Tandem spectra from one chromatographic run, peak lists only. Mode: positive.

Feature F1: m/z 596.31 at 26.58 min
Peak m/z:
243.18 261.35 353.19 514.40 537.36 551.43 561.29 577.42 578.45 579.30
abundance:
15 30 27 15 21 16 100 15 23 56

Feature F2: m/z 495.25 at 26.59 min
Peak m/z:
334.13 369.14 382.16 383.22 412.45 413.99 435.32 453.18 477.31 495.34
abundance:
9 10 9 100 17 9 24 27 21 35

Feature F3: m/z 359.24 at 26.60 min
Peak m/z:
200.09 276.26 277.36 278.15 303.22 316.88 317.88 319.00 341.25 359.33
abundance:
8 21 10 27 11 12 55 8 25 100

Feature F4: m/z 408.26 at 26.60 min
Peak m/z:
148.04 230.07 231.08 281.27 295.30 326.10 362.82 366.29 390.22 408.36
abundance:
45 100 43 17 11 27 8 10 7 95

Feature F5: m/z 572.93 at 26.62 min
Peak m/z:
270.93 316.88 317.88 318.83 526.22 537.23 538.80 554.17 555.13 573.22
abundance:
7 32 12 100 5 11 5 6 15 24

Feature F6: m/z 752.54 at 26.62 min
Peak m/z:
476.28 494.30 494.98 665.16 670.40 688.53 692.37 693.31 734.42 752.41
abundance:
41 100 10 10 9 10 37 20 17 10

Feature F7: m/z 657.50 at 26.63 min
Peak m/z:
319.20 351.33 375.15 532.01 588.84 597.29 599.21 622.04 639.30 657.47
abundance:
36 47 17 19 25 16 100 17 62 21

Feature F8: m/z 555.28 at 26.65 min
Peak m/z:
293.27 311.22 329.20 413.18 435.06 495.12 513.66 537.21 537.96 555.43
abundance:
17 42 69 13 20 16 12 100 16 33

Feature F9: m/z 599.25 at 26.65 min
Peak m/z:
271.04 289.02 345.04 373.25 432.26 462.64 474.80 538.58 580.79 581.29
abundance:
31 16 50 47 11 11 11 11 16 100

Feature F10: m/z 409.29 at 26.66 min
Peak m/z:
230.10 231.17 281.21 297.22 326.23 349.35 353.11 367.14 391.18 409.40
abundance:
44 25 100 34 22 35 50 16 58 97

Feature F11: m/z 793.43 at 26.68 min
Peak m/z:
613.69 625.94 630.79 648.32 673.23 727.57 733.35 734.09 754.79 793.58
abundance:
5 4 5 6 19 5 100 5 6 37

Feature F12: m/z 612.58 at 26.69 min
Peak m/z:
305.20 307.30 308.18 554.65 567.16 570.29 594.36 595.40 603.51 612.61
abundance:
100 56 12 11 9 9 34 18 9 25

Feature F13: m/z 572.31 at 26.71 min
Peak m/z:
270.93 289.01 311.30 316.94 317.89 318.84 329.21 473.15 537.09 554.99
abundance:
4 5 4 46 25 100 4 5 17 11

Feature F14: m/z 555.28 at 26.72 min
Peak m/z:
237.89 329.29 330.13 488.82 496.40 537.40 538.31 539.12 546.83 555.38
abundance:
14 24 51 31 20 34 100 29 14 22

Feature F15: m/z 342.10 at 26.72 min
Peak m/z:
211.36 260.10 285.22 286.09 296.11 300.39 323.15 324.14 325.22 342.37
abundance:
14 20 19 15 15 18 25 17 24 100

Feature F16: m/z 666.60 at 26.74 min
Peak m/z:
547.33 582.26 588.14 599.19 606.31 607.40 617.48 625.56 649.05 666.94
abundance:
13 13 14 53 29 100 14 16 21 38

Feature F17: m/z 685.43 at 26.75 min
Peak m/z:
344.56 449.00 534.40 545.30 577.57 616.90 625.46 628.80 666.52 685.74
abundance:
27 27 32 52 39 100 27 32 31 39

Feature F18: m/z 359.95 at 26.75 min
Peak m/z:
200.14 214.25 278.19 299.18 301.19 314.24 318.85 341.21 342.27 360.29
abundance:
7 8 38 5 6 3 100 6 5 34

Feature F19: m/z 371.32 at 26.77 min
Peak m/z:
111.01 128.89 146.89 240.88 259.02 289.35 328.27 329.13 354.36 371.33
abundance:
11 41 80 28 100 6 6 15 11 34

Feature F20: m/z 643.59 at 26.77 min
Peak m/z:
303.19 429.33 475.31 507.20 523.23 562.25 585.33 586.66 598.93 626.95
abundance:
33 53 39 92 53 41 100 33 54 36

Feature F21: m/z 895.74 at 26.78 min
Peak m/z:
529.62 595.29 614.53 728.58 835.41 858.94 860.43 878.15 895.51 896.06
abundance:
1 1 2 1 14 1 2 1 100 29

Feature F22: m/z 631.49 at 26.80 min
Peak m/z:
306.30 319.12 372.95 375.25 434.37 483.22 513.03 613.14 613.99 631.61
abundance:
24 100 23 80 25 26 25 54 35 82

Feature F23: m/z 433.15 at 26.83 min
Peak m/z:
293.09 375.46 387.20 389.97 391.27 392.16 408.75 414.27 415.25 433.18
abundance:
22 32 18 25 34 51 27 100 84 67

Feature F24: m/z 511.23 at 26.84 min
Peak m/z:
333.27 343.23 361.98 365.07 429.21 465.47 469.28 492.38 493.34 511.55
abundance:
38 24 20 33 68 18 24 44 100 39

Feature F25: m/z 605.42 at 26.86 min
Peak m/z:
317.18 331.24 333.30 485.21 513.27 531.40 545.41 546.39 587.37 605.47
abundance:
21 44 23 23 100 26 38 25 88 24

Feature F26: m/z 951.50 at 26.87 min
Peak m/z:
405.09 515.29 677.30 789.31
abundance:
4 8 100 4

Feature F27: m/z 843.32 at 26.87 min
Peak m/z:
433.21 472.93 547.24 698.99 782.65 783.42 797.05 799.70 824.45 843.57
abundance:
100 4 4 4 8 7 6 5 4 49

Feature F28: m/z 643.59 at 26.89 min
Peak m/z:
376.39 380.50 381.03 518.22 574.65 575.51 583.64 625.26 626.23 643.50
abundance:
30 22 25 44 27 55 22 77 31 100

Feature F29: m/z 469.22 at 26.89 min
Peak m/z:
157.09 355.90 370.52 385.23 428.08 440.02 450.37 451.22 452.14 469.44
abundance:
16 16 15 16 17 22 43 72 18 100

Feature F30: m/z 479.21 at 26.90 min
Peak m/z:
367.08 396.31 398.29 411.08 415.47 435.36 460.44 461.12 462.04 479.35
abundance:
18 64 12 48 10 15 32 28 46 100

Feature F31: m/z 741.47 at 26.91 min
Peak m/z:
244.11 331.48 529.38 551.23 600.28 634.31 672.69 681.44 695.52 723.27
abundance:
38 42 38 45 43 46 57 100 48 49

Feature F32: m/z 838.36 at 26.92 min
Peak m/z:
270.96 613.46 648.40 693.97 717.69 777.32 778.28 819.61 820.37 838.32
abundance:
8 8 10 8 21 100 40 10 13 73

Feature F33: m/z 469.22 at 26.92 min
Peak m/z:
301.11 338.24 409.34 410.28 411.20 412.55 425.11 451.39 452.30 469.51
abundance:
7 7 8 8 100 10 15 12 21 42

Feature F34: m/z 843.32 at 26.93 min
Peak m/z:
433.15 434.19 473.57 561.29 761.72 762.52 781.86 783.53 798.00 808.36
abundance:
100 79 16 9 9 7 9 12 24 7

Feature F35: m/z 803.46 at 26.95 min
Peak m/z:
393.04 529.33 546.32 673.91 735.78 740.71 743.31 767.37 785.20 803.52
abundance:
29 8 16 9 8 8 32 13 16 100

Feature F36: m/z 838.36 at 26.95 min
Peak m/z:
702.28 702.79 718.48 770.33 770.94 778.14 779.43 780.65 803.08 807.23
abundance:
21 65 21 27 24 100 73 18 26 19

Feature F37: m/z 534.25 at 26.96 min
Peak m/z:
310.07 411.28 442.31 452.42 478.17 488.59 515.40 516.27 517.10 534.51
abundance:
40 50 34 33 41 43 100 84 57 71

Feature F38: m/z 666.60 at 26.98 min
Peak m/z:
535.18 540.14 547.03 599.24 599.81 607.33 608.05 608.77 631.13 638.36
abundance:
17 12 27 31 17 100 18 24 17 13

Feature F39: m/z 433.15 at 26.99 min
Peak m/z:
293.28 349.33 352.18 376.14 392.42 393.13 415.26 416.17 417.40 433.30
abundance:
11 12 14 10 16 9 45 53 11 100

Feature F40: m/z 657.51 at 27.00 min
Peak m/z:
319.35 375.25 387.31 575.45 588.51 597.19 599.26 639.26 640.35 657.35
abundance:
100 33 11 12 11 14 25 38 15 83

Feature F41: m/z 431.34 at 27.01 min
Peak m/z:
226.87 294.82 362.78 371.32 373.12 403.14 404.04 413.28 414.19 431.35
abundance:
28 14 84 4 6 5 4 100 7 17

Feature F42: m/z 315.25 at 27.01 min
Peak m/z:
185.00 241.09 259.17 315.13
abundance:
17 100 15 5

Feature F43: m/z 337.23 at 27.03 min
Peak m/z:
252.91 269.10 281.29 287.29 295.26 296.28 319.08 322.28 323.25 337.28
abundance:
32 45 40 62 38 38 100 38 43 83

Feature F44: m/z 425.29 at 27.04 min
Peak m/z:
242.37 247.06 259.31 344.20 357.11 368.30 379.27 397.11 407.14 425.23
abundance:
6 6 6 14 42 9 6 6 50 100

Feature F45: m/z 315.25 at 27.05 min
Peak m/z:
185.02 186.05 241.05 242.12 259.03 260.03
abundance:
12 14 30 100 5 13

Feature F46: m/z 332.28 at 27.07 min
Peak m/z:
118.16 200.23 216.97 250.21 262.17 290.32 314.32 315.13 320.58 332.23
abundance:
5 11 4 21 5 5 8 67 4 100

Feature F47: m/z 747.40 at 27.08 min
Peak m/z:
321.62 337.27 573.37 611.01 613.56 618.15 627.92 664.37 668.19 687.26
abundance:
17 100 12 15 13 10 10 14 11 18

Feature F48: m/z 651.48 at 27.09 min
Peak m/z:
337.28 365.48 467.71 514.71 531.23 583.17 591.39 606.04 633.44 651.26
abundance:
100 9 11 20 26 20 64 14 19 9

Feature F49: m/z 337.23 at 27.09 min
Peak m/z:
133.12 163.07 242.30 256.23 268.22 281.14 295.41 320.28 321.29 337.37
abundance:
3 4 4 100 7 4 5 11 5 13

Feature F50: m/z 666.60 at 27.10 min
Peak m/z:
530.85 594.38 599.42 603.52 606.32 607.38 617.47 648.35 666.22 666.75
abundance:
31 28 26 44 100 90 33 63 28 30

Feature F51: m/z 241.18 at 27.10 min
Peak m/z:
121.08 148.93 167.07 185.06 203.06 223.24 241.18
abundance:
5 3 6 100 4 5 11

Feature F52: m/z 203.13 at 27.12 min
Peak m/z:
120.86 135.40 161.06 163.19 171.11 173.15 174.09 174.86 185.03 203.14
abundance:
6 8 13 5 6 5 8 8 100 17

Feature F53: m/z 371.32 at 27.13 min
Peak m/z:
111.04 128.94 147.01 240.74 258.96 301.21 329.09 353.22 354.86 371.33
abundance:
9 54 56 26 100 4 21 7 4 15

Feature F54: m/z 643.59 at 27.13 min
Peak m/z:
279.07 282.15 340.88 343.01 575.79 598.45 599.02 609.17 626.03 626.93
abundance:
43 62 37 46 44 65 37 38 64 100

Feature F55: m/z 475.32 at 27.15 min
Peak m/z:
392.10 414.25 415.41 431.41 432.29 433.18 456.39 457.36 458.39 475.35
abundance:
1 3 2 1 4 2 1 10 2 100

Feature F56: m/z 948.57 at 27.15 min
Peak m/z:
537.53 673.28 750.66 768.71 769.95 811.35 868.47 887.56 931.35 948.24
abundance:
1 1 1 3 2 3 1 5 2 100

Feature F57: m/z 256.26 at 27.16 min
Peak m/z:
87.92 101.94 116.10 130.13 158.20 172.08 200.02 214.18 238.15 256.26
abundance:
22 19 14 4 5 5 4 4 4 100

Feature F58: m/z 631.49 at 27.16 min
Peak m/z:
253.22 319.17 375.26 476.56 494.90 537.29 587.24 588.00 613.23 631.51
abundance:
12 97 62 8 11 26 30 8 42 100

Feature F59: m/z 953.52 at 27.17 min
Peak m/z:
517.28 651.26 677.38 678.83 679.37 791.48
abundance:
4 3 15 4 100 4

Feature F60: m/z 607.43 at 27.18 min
Peak m/z:
308.46 333.43 335.20 497.39 505.36 515.38 533.33 536.18 547.27 589.43
abundance:
24 16 16 30 14 81 28 17 36 100

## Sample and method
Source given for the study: sea water
Instrument: TSQ Vantage (Thermo Scientific)
Sample: method: reverse phase LC, TSQ Vantage SRM, ESI; material: surface seawater; setting: coastal bay, surface water
Project: MetaboLights MTBLS293 - GNPS Metabolites from surface seawater collected in Narragansett Bay
Tags: sea water
Repository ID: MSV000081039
